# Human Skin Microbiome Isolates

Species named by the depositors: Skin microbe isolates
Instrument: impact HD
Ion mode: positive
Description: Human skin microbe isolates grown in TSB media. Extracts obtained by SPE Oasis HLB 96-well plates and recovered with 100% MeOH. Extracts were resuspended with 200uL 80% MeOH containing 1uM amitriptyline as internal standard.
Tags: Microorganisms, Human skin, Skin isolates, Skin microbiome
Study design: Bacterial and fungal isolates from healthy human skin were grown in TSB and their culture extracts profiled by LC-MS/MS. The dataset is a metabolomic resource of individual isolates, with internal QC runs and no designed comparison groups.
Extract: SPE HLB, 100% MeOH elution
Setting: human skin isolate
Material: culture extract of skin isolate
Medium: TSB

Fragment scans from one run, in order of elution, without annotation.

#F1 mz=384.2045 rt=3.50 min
70.0262 <999>
84.0444 <52>
85.0293 <45>
86.0612 <122>
110.0380 <53>
114.0599 <44>
116.0399 <90>
120.0499 <69>
126.0622 <96>
139.0227 <84>
142.0587 <87>
154.0607 <49>
169.1091 <91>
170.0578 <77>
186.0686 <106>
197.0759 <61>
207.0922 <172>
215.1188 <419>
216.1215 <56>
217.1167 <61>
229.1366 <96>
239.1218 <64>
245.1185 <58>
266.1503 <131>
267.1173 <85>
267.1559 <47>
285.1208 <63>
302.1447 <81>

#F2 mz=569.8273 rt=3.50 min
70.0266 <274>
86.0608 <156>
116.0392 <134>
120.0501 <194>
171.1253 <338>
183.1268 <186>
185.1431 <265>
199.0866 <225>
199.1226 <140>
211.1244 <182>
213.1400 <306>
217.1147 <182>
227.0856 <411>
229.1362 <532>
244.1120 <245>
245.0975 <999>
246.1008 <136>
255.0961 <288>
263.1230 <172>
283.0940 <228>
342.1707 <371>
358.1906 <360>
360.1832 <340>
427.2640 <147>
455.2602 <415>
456.2637 <182>
472.2878 <231>
555.3303 <141>

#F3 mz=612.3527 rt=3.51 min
70.0263 <122>
120.0505 <115>
169.1094 <102>
171.1255 <591>
197.1074 <161>
199.0871 <342>
199.1233 <999>
200.1264 <134>
217.1144 <111>
227.0842 <563>
229.0998 <208>
229.1358 <96>
245.0983 <438>
247.1122 <104>
296.1837 <133>
298.1997 <145>
326.1609 <108>
342.1716 <340>
344.1718 <928>
345.1746 <181>
427.2648 <148>
455.2608 <377>
456.2635 <115>
472.2875 <151>
486.2672 <120>
555.3289 <128>
583.3234 <748>
584.3266 <295>

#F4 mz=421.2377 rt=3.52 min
70.0263 <88>
110.0391 <21>
116.0402 <46>
120.0506 <25>
130.0365 <24>
137.0442 <27>
151.0968 <963>
152.0999 <117>
169.1088 <28>
179.0950 <304>
180.0981 <39>
183.1261 <23>
207.0924 <999>
208.0957 <150>
215.1197 <310>
216.1228 <43>
217.1167 <32>
229.1353 <55>
371.1747 <21>
376.1902 <21>

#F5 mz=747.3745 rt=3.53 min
70.0262 <89>
86.0606 <68>
116.0397 <70>
136.0473 <38>
183.1268 <38>
211.1241 <56>
229.1364 <34>
233.1106 <999>
234.1138 <147>
261.1078 <428>
262.1111 <71>
279.1204 <92>
326.1958 <23>
344.1848 <23>
346.2031 <20>
372.1833 <87>
376.1781 <252>
377.1813 <67>
420.2171 <25>
441.2433 <26>
469.2399 <128>
470.2425 <42>
604.3114 <43>
632.3079 <33>

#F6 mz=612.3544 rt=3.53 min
70.0267 <118>
120.0507 <136>
142.0955 <135>
171.1252 <664>
197.1074 <127>
199.0865 <344>
199.1232 <999>
200.1255 <132>
217.1144 <146>
227.0842 <559>
229.1002 <177>
229.1360 <164>
230.0960 <135>
245.1002 <305>
296.1832 <112>
298.1985 <155>
326.1595 <114>
342.1706 <331>
344.1715 <900>
345.1742 <180>
427.2638 <129>
455.2602 <344>
456.2636 <104>
472.2874 <171>
486.2668 <100>
555.3279 <130>
583.3232 <675>
584.3264 <274>

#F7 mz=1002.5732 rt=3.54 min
136.0478 <52>
211.1237 <66>
213.1397 <70>
217.1142 <88>
229.1364 <340>
244.1125 <72>
245.1101 <97>
261.1080 <52>
286.1620 <103>
326.1964 <81>
337.2127 <49>
344.1714 <61>
365.2094 <75>
376.2152 <80>
383.2208 <999>
384.2250 <207>
399.1959 <81>
408.1847 <56>
473.2711 <69>
480.2782 <56>
530.2936 <69>
592.3500 <45>
620.3431 <83>
627.3499 <479>
628.3534 <182>
790.4173 <157>
791.4197 <64>
1002.5707 <312>

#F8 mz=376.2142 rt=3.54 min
69.0308 <23>
70.0262 <49>
86.0610 <37>
91.0196 <82>
106.0330 <302>
107.0349 <23>
116.0397 <54>
118.0343 <200>
119.0393 <23>
120.0499 <37>
129.0406 <23>
132.0519 <32>
136.0476 <28>
145.0744 <40>
146.0321 <24>
174.1040 <999>
175.1073 <147>
180.0900 <34>
217.1139 <296>
218.1172 <43>
231.1307 <244>
232.1347 <47>
259.1274 <52>
263.1233 <438>
264.1273 <87>
274.0902 <24>
330.1579 <45>
376.2125 <36>

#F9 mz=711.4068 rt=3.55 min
70.0265 <57>
86.0602 <55>
197.1071 <48>
199.0869 <195>
211.1238 <60>
227.0844 <402>
228.0874 <50>
229.1003 <129>
229.1364 <89>
230.0977 <50>
244.1126 <48>
247.1115 <75>
296.1841 <55>
298.1634 <136>
326.1603 <59>
326.1956 <65>
342.1710 <90>
344.1712 <999>
345.1744 <194>
397.2368 <232>
398.2394 <49>
455.2606 <108>
472.2866 <46>
496.3092 <250>
497.3130 <88>
583.3229 <297>
584.3254 <115>
622.0289 <69>

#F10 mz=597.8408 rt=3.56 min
70.0260 <245>
116.0394 <414>
120.0501 <197>
142.0952 <525>
183.1266 <441>
199.0866 <377>
211.1240 <574>
227.0850 <706>
229.1005 <297>
229.1364 <359>
244.1130 <383>
245.1095 <262>
247.1033 <737>
255.0972 <456>
269.1714 <222>
275.0992 <579>
283.0930 <578>
326.1951 <342>
342.1709 <661>
344.1714 <999>
345.1742 <227>
360.1824 <302>
372.1581 <194>
380.1516 <303>
427.2644 <193>
455.2601 <557>
583.3226 <816>
584.3268 <335>

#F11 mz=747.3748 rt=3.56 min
70.0261 <189>
116.0395 <94>
169.1091 <757>
170.1125 <93>
183.1261 <143>
197.1066 <173>
211.1243 <147>
215.1190 <92>
229.1362 <999>
230.1396 <135>
233.1112 <431>
244.1125 <96>
261.1075 <224>
263.1238 <111>
279.1250 <85>
326.1967 <89>
338.1242 <454>
339.1264 <88>
360.1827 <165>
376.1783 <123>
409.2014 <365>
410.2044 <80>
420.2180 <76>
437.1967 <425>
438.2003 <110>
469.2398 <71>
550.2849 <78>
686.3995 <90>

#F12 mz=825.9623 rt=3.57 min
70.0264 <133>
147.0505 <146>
183.1270 <173>
199.0871 <149>
211.1247 <239>
215.1188 <224>
227.0841 <386>
229.1364 <503>
230.0957 <352>
244.1123 <966>
245.0970 <322>
263.1238 <216>
296.1823 <211>
326.1954 <378>
331.1509 <184>
344.1715 <999>
345.1749 <224>
360.1829 <272>
395.2565 <145>
455.2608 <133>
473.2721 <136>
583.3243 <574>
584.3248 <170>
626.3517 <153>
707.4114 <206>
725.4224 <468>
726.4221 <173>
823.4373 <187>

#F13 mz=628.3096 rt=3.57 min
70.0262 <207>
86.0611 <73>
110.0403 <71>
116.0397 <236>
136.0475 <63>
169.0518 <79>
183.1270 <850>
184.1310 <116>
187.0852 <112>
208.0153 <73>
211.1239 <626>
212.1272 <102>
229.1366 <703>
230.1394 <102>
231.1062 <86>
244.1124 <99>
245.1024 <62>
263.1237 <64>
274.1154 <197>
275.0994 <999>
276.1042 <163>
302.1116 <136>
303.0962 <504>
304.0997 <80>
326.1959 <224>
374.1784 <222>
400.1549 <211>
402.1734 <102>

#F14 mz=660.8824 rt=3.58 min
70.0262 <83>
86.0604 <71>
169.1093 <150>
197.1072 <293>
199.0868 <260>
227.0841 <519>
228.0876 <67>
229.0995 <173>
242.1324 <52>
245.1016 <91>
247.1121 <109>
295.1759 <68>
296.1835 <365>
297.1869 <65>
326.1597 <77>
342.1711 <155>
344.1714 <999>
345.1743 <200>
367.2614 <60>
395.2576 <158>
427.2645 <65>
454.2244 <55>
455.2602 <160>
472.2861 <67>
492.3141 <80>
555.3287 <56>
583.3228 <318>
584.3252 <125>

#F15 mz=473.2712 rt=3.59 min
70.0267 <86>
91.0191 <78>
116.0397 <31>
118.0344 <297>
119.0378 <29>
132.0513 <25>
145.0744 <81>
146.0327 <23>
169.1106 <36>
174.1043 <871>
175.0626 <27>
175.1078 <149>
203.1335 <30>
215.0997 <538>
215.1174 <547>
216.1031 <92>
216.1211 <78>
229.1365 <26>
231.1313 <999>
232.1346 <212>
243.0961 <111>
244.0995 <26>
259.1280 <458>
260.1308 <114>
261.1074 <37>
360.1823 <453>
361.1859 <128>
473.2714 <65>

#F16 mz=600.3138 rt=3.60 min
70.0263 <88>
116.0395 <137>
120.0506 <53>
144.0753 <37>
180.0166 <47>
183.1264 <444>
184.1298 <54>
199.0864 <48>
211.1239 <362>
212.1272 <61>
217.1152 <41>
227.0841 <50>
229.1009 <34>
229.1365 <153>
230.0946 <59>
244.1117 <43>
245.1122 <50>
247.1022 <999>
248.1054 <151>
263.1236 <38>
275.0991 <442>
276.1031 <91>
326.1964 <115>
342.1698 <62>
344.1702 <46>
360.1827 <41>
372.1571 <81>
583.3207 <43>

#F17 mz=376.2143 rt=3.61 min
91.0194 <72>
106.0328 <273>
107.0364 <22>
118.0344 <202>
119.0377 <21>
132.0515 <34>
145.0738 <31>
160.0875 <23>
174.1041 <999>
175.1074 <148>
185.0492 <21>
217.1145 <263>
218.1173 <46>
231.1305 <237>
232.1349 <40>
259.1284 <65>
263.1230 <444>
264.1262 <76>
376.2145 <30>

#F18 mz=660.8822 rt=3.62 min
70.0263 <186>
120.0503 <124>
169.1094 <245>
183.1271 <121>
197.1071 <372>
199.0866 <259>
211.1240 <139>
217.1136 <114>
227.0843 <532>
229.0999 <167>
229.1362 <273>
230.0972 <104>
244.1123 <109>
245.0973 <999>
246.1006 <105>
261.1079 <103>
296.1842 <426>
342.1712 <323>
344.1718 <906>
345.1741 <181>
395.2574 <196>
427.2645 <150>
455.2599 <345>
472.2870 <159>
486.2672 <116>
555.3273 <108>
583.3227 <646>
584.3253 <232>

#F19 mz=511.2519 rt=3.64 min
70.0264 <34>
130.0361 <149>
227.0994 <999>
228.1024 <180>
229.1361 <75>
255.0966 <803>
256.0997 <172>
283.0937 <172>
284.0967 <37>

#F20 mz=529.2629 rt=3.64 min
70.0265 <22>
130.0361 <86>
227.0994 <873>
228.1028 <161>
229.1362 <118>
230.1393 <21>
255.0966 <999>
256.0999 <205>
283.0937 <266>
284.0968 <59>
380.1518 <20>

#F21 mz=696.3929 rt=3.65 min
70.0264 <97>
86.0609 <61>
116.0390 <60>
120.0503 <88>
183.1268 <86>
200.1187 <250>
201.1032 <59>
211.1238 <104>
215.1187 <59>
217.1146 <75>
228.1145 <74>
229.1363 <252>
244.1119 <91>
245.0967 <999>
246.1001 <123>
255.0964 <80>
283.0939 <84>
326.1945 <120>
342.1712 <173>
344.1708 <82>
427.2654 <65>
455.2604 <171>
472.2885 <87>
486.2683 <68>
555.3266 <58>
583.3232 <426>
584.3257 <139>
638.3527 <137>

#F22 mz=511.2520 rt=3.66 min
70.0262 <36>
130.0361 <150>
227.0995 <999>
228.1027 <182>
229.1361 <76>
255.0966 <796>
256.1000 <166>
267.0721 <27>
268.0568 <42>
268.0921 <23>
283.0937 <180>
284.0970 <37>
335.1395 <33>

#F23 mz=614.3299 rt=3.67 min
70.0265 <58>
116.0394 <94>
166.0364 <34>
183.1268 <429>
184.1301 <49>
194.0345 <86>
205.0515 <32>
211.1241 <349>
212.1270 <49>
227.0983 <30>
229.1359 <131>
231.1065 <81>
255.0968 <69>
259.1028 <310>
260.1057 <50>
261.1193 <999>
262.1225 <187>
263.1247 <39>
287.0992 <63>
289.1158 <354>
290.1191 <74>
326.1967 <131>
327.1982 <30>
386.1740 <67>
461.2696 <50>
498.2285 <51>
611.3145 <152>
612.3195 <80>

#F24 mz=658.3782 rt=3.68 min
70.0262 <125>
116.0395 <87>
120.0506 <85>
169.1096 <70>
183.1271 <120>
195.0913 <67>
211.1245 <123>
217.1140 <110>
227.0841 <80>
229.1361 <257>
230.0953 <209>
244.1120 <86>
245.0968 <999>
246.0999 <130>
313.1646 <72>
326.1960 <79>
337.2125 <67>
342.1707 <206>
344.1720 <70>
365.2094 <66>
427.2649 <115>
455.2594 <182>
472.2858 <86>
486.2677 <71>
555.3264 <67>
583.3238 <339>
584.3246 <125>
638.3503 <70>

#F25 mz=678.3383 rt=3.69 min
70.0265 <39>
116.0398 <102>
183.1268 <493>
184.1300 <59>
211.1242 <435>
212.1272 <62>
229.1368 <86>
240.0347 <53>
258.0465 <206>
259.0497 <24>
325.1296 <999>
326.1326 <203>
326.1963 <191>
327.1993 <42>
353.1258 <460>
354.1290 <107>
450.1837 <82>
451.1870 <29>
563.2712 <37>

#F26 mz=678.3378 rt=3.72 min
70.0268 <31>
116.0396 <86>
183.1267 <499>
184.1305 <57>
211.1242 <457>
212.1275 <66>
229.1366 <84>
240.0351 <49>
244.1120 <21>
258.0464 <197>
325.1296 <999>
326.1325 <206>
326.1957 <187>
327.1346 <22>
327.1990 <41>
353.1260 <478>
354.1287 <118>
450.1832 <94>
451.1862 <30>
563.2704 <43>

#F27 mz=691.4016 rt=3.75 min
70.0263 <195>
116.0399 <184>
120.0510 <121>
183.1271 <368>
199.0871 <304>
211.1247 <669>
217.1151 <154>
227.0844 <500>
229.0991 <181>
229.1364 <310>
244.1119 <147>
245.1065 <252>
250.1022 <398>
326.1959 <511>
342.1715 <384>
344.1720 <999>
345.1754 <190>
363.1931 <403>
427.2630 <130>
455.2611 <390>
460.2492 <136>
472.2882 <178>
573.3400 <269>
583.3234 <933>
584.3254 <328>
638.3510 <150>
688.4039 <299>
689.4064 <204>

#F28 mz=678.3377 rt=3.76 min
70.0261 <119>
86.0617 <55>
116.0394 <205>
169.1087 <55>
183.1266 <624>
184.1298 <58>
211.1245 <581>
212.1259 <105>
215.1179 <67>
227.0829 <99>
229.1363 <358>
230.0959 <76>
230.1388 <66>
244.1122 <133>
245.0981 <134>
258.0471 <227>
263.1225 <62>
271.1306 <70>
325.1297 <999>
326.1336 <217>
326.1952 <342>
327.1992 <70>
353.1257 <482>
354.1302 <106>
360.1812 <66>
450.1840 <92>
473.2718 <55>
583.3215 <73>

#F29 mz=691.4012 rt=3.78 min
70.0267 <129>
116.0396 <209>
183.1266 <536>
199.0872 <146>
211.1242 <999>
212.1265 <131>
222.1040 <271>
227.0840 <180>
229.1363 <379>
245.1021 <121>
250.1021 <904>
251.1048 <119>
326.1956 <875>
327.1980 <196>
335.1970 <226>
342.1706 <131>
344.1711 <304>
363.1932 <875>
364.1964 <215>
455.2614 <134>
460.2508 <318>
461.2551 <127>
545.3428 <150>
573.3400 <532>
574.3405 <207>
583.3232 <349>
688.4045 <576>
689.4082 <271>

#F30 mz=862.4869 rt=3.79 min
116.0391 <63>
169.1097 <80>
183.1277 <95>
211.1241 <109>
215.1192 <166>
227.0840 <120>
229.1366 <375>
230.0950 <156>
244.1122 <245>
245.0973 <243>
326.1969 <245>
342.1710 <89>
344.1707 <316>
360.1826 <154>
376.2126 <82>
383.2208 <70>
437.1970 <74>
440.2440 <76>
455.2617 <73>
473.2715 <624>
474.2736 <152>
531.2758 <155>
583.3235 <137>
584.3295 <66>
638.3510 <75>
859.4859 <80>
860.4233 <63>
862.4865 <999>

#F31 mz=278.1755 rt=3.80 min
84.0445 <68>
91.0194 <506>
105.0371 <631>
115.0233 <131>
117.0391 <693>
118.0423 <62>
129.0404 <235>
141.0425 <99>
153.0444 <57>
155.0595 <410>
156.0629 <61>
178.0544 <314>
179.0618 <390>
190.0555 <65>
191.0636 <999>
192.0692 <265>
193.0782 <172>
203.0645 <350>
204.0721 <357>
205.0802 <570>
206.0842 <82>
217.0820 <137>
218.0893 <719>
219.0924 <107>
231.0977 <54>
233.1141 <770>
234.1177 <121>
278.1759 <322>

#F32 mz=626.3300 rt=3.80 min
70.0263 <46>
116.0396 <94>
178.0378 <30>
183.1265 <527>
184.1301 <62>
188.0231 <48>
206.0356 <115>
211.1241 <423>
212.1270 <58>
229.1362 <78>
273.1198 <999>
274.1228 <165>
301.1164 <585>
302.1193 <117>
326.1957 <144>
327.1983 <34>
398.1743 <166>
399.1779 <50>
623.0319 <144>
624.0323 <34>

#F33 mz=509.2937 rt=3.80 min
70.0263 <558>
86.0610 <48>
110.0388 <44>
116.0390 <264>
120.0513 <55>
156.0753 <211>
183.1260 <173>
184.0744 <64>
195.0924 <29>
206.0358 <78>
211.1236 <72>
217.1137 <45>
227.0968 <36>
229.1367 <129>
245.1015 <75>
253.1388 <75>
254.1418 <32>
257.1121 <36>
266.1468 <29>
273.1194 <289>
274.1224 <34>
281.1341 <999>
282.1389 <183>
285.1115 <30>
301.1158 <75>
326.1943 <44>
342.1706 <53>
399.1419 <38>

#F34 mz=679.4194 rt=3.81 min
70.0264 <15>
116.0398 <15>
120.0497 <9>
128.0423 <8>
167.1306 <18>
183.1262 <31>
207.1290 <124>
208.1330 <18>
211.1234 <26>
227.0845 <7>
229.1364 <45>
230.0947 <10>
244.1105 <16>
245.0962 <12>
325.1303 <14>
326.1951 <16>
327.1343 <47>
328.1356 <10>
353.1260 <7>
355.1317 <16>
423.2686 <156>
424.2734 <44>
451.2649 <30>
452.2691 <10>
566.3323 <71>
567.3372 <22>
635.4297 <8>
679.4188 <999>

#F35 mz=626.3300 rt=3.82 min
70.0262 <56>
116.0397 <97>
178.0378 <36>
183.1268 <503>
184.1301 <69>
188.0233 <56>
206.0359 <134>
211.1241 <387>
212.1273 <57>
229.1364 <73>
273.1201 <999>
274.1228 <174>
301.1167 <528>
302.1198 <98>
326.1960 <123>
327.1987 <29>
398.1743 <143>
399.1777 <43>
623.0319 <124>
624.0345 <28>

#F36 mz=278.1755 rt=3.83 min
84.0448 <72>
91.0193 <488>
105.0371 <585>
115.0229 <130>
117.0390 <667>
118.0424 <68>
129.0408 <228>
141.0422 <90>
155.0596 <394>
178.0548 <298>
179.0619 <367>
180.0651 <56>
190.0560 <59>
191.0638 <999>
192.0694 <251>
193.0789 <169>
203.0647 <307>
204.0721 <313>
205.0802 <569>
206.0841 <81>
207.0947 <51>
217.0816 <120>
218.0897 <669>
219.0929 <115>
231.0979 <54>
233.1142 <795>
234.1172 <115>
278.1754 <343>

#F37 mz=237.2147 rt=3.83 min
97.0421 <264>
110.0518 <27>
167.1299 <744>
168.1335 <58>
237.2147 <999>

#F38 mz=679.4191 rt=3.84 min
70.0266 <33>
116.0394 <32>
167.1299 <21>
183.1264 <48>
207.1292 <132>
208.1337 <20>
211.1244 <34>
215.1188 <12>
217.1122 <12>
229.1362 <74>
230.0957 <50>
244.1113 <34>
245.1074 <14>
325.1296 <22>
326.1963 <18>
327.1337 <31>
337.2127 <17>
344.1714 <14>
353.2191 <36>
365.2067 <11>
423.2694 <163>
424.2732 <45>
451.2636 <31>
452.2670 <13>
515.2592 <11>
566.3322 <69>
567.3359 <28>
679.4191 <999>

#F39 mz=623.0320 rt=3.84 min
70.0266 <61>
116.0396 <95>
183.1265 <505>
184.1300 <49>
188.0233 <45>
206.0355 <133>
211.1240 <397>
212.1271 <40>
229.1362 <197>
273.1201 <999>
274.1230 <116>
282.1309 <30>
301.1166 <562>
302.1188 <69>
326.1958 <204>
331.9420 <50>
351.9507 <36>
393.9639 <84>
398.1750 <147>
413.9693 <57>
415.9650 <65>
455.9834 <79>
475.9887 <91>
477.9856 <154>
540.0041 <429>
541.0067 <40>
558.0155 <143>
623.0320 <408>

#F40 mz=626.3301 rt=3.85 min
70.0262 <102>
116.0399 <115>
178.0375 <37>
183.1265 <529>
184.1302 <69>
188.0235 <67>
206.0354 <145>
211.1242 <393>
212.1274 <57>
229.1361 <200>
230.0951 <23>
230.1392 <35>
273.1198 <999>
274.1228 <165>
275.1249 <21>
282.1303 <33>
301.1167 <505>
302.1191 <104>
326.1957 <117>
327.1997 <27>
398.1744 <127>
399.1768 <43>
478.9872 <20>
541.0070 <55>
622.0285 <30>
623.0316 <439>
624.0333 <102>

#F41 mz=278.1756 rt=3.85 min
91.0193 <561>
103.0222 <63>
105.0372 <629>
106.0417 <64>
115.0238 <177>
117.0393 <683>
118.0420 <80>
129.0411 <279>
141.0421 <98>
155.0595 <521>
178.0548 <372>
179.0619 <380>
185.0490 <64>
191.0636 <999>
192.0695 <252>
193.0786 <157>
203.0652 <360>
204.0721 <341>
205.0557 <77>
205.0802 <543>
206.0848 <65>
217.0811 <162>
218.0897 <801>
219.0930 <80>
233.1141 <710>
234.1178 <96>
251.0656 <81>
278.1756 <369>

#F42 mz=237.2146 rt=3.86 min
97.0422 <265>
98.0457 <19>
110.0519 <29>
167.1300 <750>
168.1332 <63>
237.2148 <999>

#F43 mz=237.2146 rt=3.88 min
97.0420 <320>
110.0521 <33>
167.1297 <799>
168.1329 <70>
237.2146 <999>

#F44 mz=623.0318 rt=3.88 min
116.0392 <41>
125.9618 <47>
183.1262 <55>
211.1236 <42>
229.1367 <185>
268.1864 <41>
269.9223 <43>
273.1200 <76>
287.9337 <40>
289.9294 <62>
290.9155 <42>
301.1171 <40>
326.1957 <143>
331.9424 <119>
351.9504 <74>
393.9628 <214>
395.9578 <44>
413.9698 <143>
415.9665 <131>
455.9816 <185>
457.9772 <65>
475.9894 <219>
477.9846 <386>
478.9818 <47>
540.0041 <999>
541.0070 <97>
558.0153 <317>
623.0310 <940>

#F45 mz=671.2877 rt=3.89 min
70.0261 <66>
116.0409 <59>
183.1262 <49>
211.1250 <69>
215.1204 <68>
229.1361 <461>
230.0952 <59>
230.1394 <69>
244.1118 <86>
250.0809 <83>
252.0603 <847>
253.0626 <181>
268.0925 <270>
269.0956 <51>
278.0777 <999>
279.0804 <214>
280.1297 <192>
296.0894 <769>
297.0923 <119>
326.1958 <43>
361.1195 <100>
376.1812 <59>
399.1063 <46>
425.1205 <475>
426.1255 <106>
443.1320 <159>
444.1365 <59>
607.2885 <56>

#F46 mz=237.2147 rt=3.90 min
97.0423 <325>
110.0515 <29>
165.1137 <18>
167.1297 <796>
168.1327 <71>
237.2147 <999>

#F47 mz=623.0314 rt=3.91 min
125.9618 <45>
229.1373 <122>
269.9221 <40>
289.9296 <71>
326.1965 <92>
331.9434 <123>
333.9395 <40>
351.9504 <80>
353.9459 <48>
373.9562 <42>
393.9628 <231>
413.9699 <143>
415.9643 <135>
455.9819 <188>
457.9773 <63>
475.9885 <229>
477.9856 <383>
540.0041 <999>
541.0056 <100>
558.0148 <316>
623.0324 <964>

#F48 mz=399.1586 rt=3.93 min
167.0358 <154>
168.0392 <21>
185.0484 <328>
186.0516 <49>
195.0337 <77>
213.0463 <217>
214.0491 <32>
248.1015 <153>
249.1031 <33>
266.1134 <999>
267.1164 <211>
294.1104 <23>

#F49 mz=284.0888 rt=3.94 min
140.0220 <84>
167.0358 <931>
168.0387 <93>
185.0484 <999>
186.0514 <108>
195.0341 <76>
213.0459 <196>
214.0494 <22>
238.0795 <237>
284.0889 <22>

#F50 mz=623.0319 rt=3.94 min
229.1366 <58>
269.9226 <48>
289.9293 <57>
290.9135 <47>
331.9423 <110>
351.9500 <83>
353.9457 <42>
393.9628 <197>
413.9691 <124>
415.9660 <131>
455.9815 <181>
457.9782 <63>
475.9886 <197>
477.9850 <341>
540.0035 <999>
541.0075 <100>
558.0149 <316>
623.0322 <946>

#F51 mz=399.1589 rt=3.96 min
167.0362 <156>
168.0391 <20>
185.0487 <318>
186.0522 <50>
195.0338 <69>
213.0463 <203>
214.0487 <32>
248.1012 <152>
249.1045 <32>
266.1132 <999>
267.1165 <203>
294.1104 <22>
325.1295 <26>
